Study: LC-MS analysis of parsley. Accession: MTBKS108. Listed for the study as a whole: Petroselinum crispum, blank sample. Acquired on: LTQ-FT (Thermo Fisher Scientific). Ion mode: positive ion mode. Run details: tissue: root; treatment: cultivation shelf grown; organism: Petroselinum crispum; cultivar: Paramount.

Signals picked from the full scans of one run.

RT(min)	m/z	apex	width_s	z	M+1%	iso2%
11.20	644.713	3.5e4	7	-	-	-
11.20	914.571	3.4e4	12	-	-	-
11.20	913.572	3.4e4	5	-	-	-
11.20	614.715	3.3e4	12	-	-	-
11.20	855.614	3.3e4	12	1	86	-
11.20	736.660	3.2e4	13	-	-	-
11.20	744.649	3.1e4	7	-	-	-
11.20	1166.502	3.1e4	10	-	-	-
11.20	626.789	2.9e4	7	-	-	-
11.20	698.676	2.9e4	12	-	-	-
11.23	502.612	8.6e4	15	-	-	-
11.23	425.290	5.0e4	18	-	-	-
11.23	627.690	3.7e4	20	-	-	-
11.23	788.626	3.5e4	10	-	-	-
11.23	786.629	2.9e4	12	-	-	-
11.23	429.240	2.9e4	44	-	-	-
11.26	394.900	4.2e4	23	-	-	-
11.26	664.666	3.3e4	19	-	-	-
11.26	276.871	2.9e4	13	-	-	-
11.29	700.646	1.1e5	12	-	-	-
11.29	784.608	9.1e4	10	1	21	69
11.29	532.724	7.8e4	9	-	-	-
11.29	600.711	6.9e4	12	-	-	-
11.29	954.530	6.5e4	12	-	-	-
11.29	952.531	6.4e4	12	-	-	-
11.29	852.596	6.4e4	12	-	-	-
11.29	870.568	6.1e4	13	-	-	-
11.29	921.431	5.6e4	27	-	-	-
11.29	854.595	5.5e4	12	-	-	-
11.29	938.554	4.0e4	12	-	-	-
11.29	920.541	3.7e4	8	-	-	-
11.29	534.721	3.7e4	7	-	-	-
11.29	1038.492	3.6e4	8	-	-	-
11.29	662.687	3.4e4	14	-	-	-
11.29	1122.449	3.2e4	27	-	-	-
11.29	512.739	3.1e4	12	-	-	-
11.29	720.616	3.1e4	15	-	-	-
11.29	326.845	3.0e4	7	-	-	-
11.32	614.278	1.4e5	12	-	-	-
11.32	691.061	1.1e5	15	-	-	-
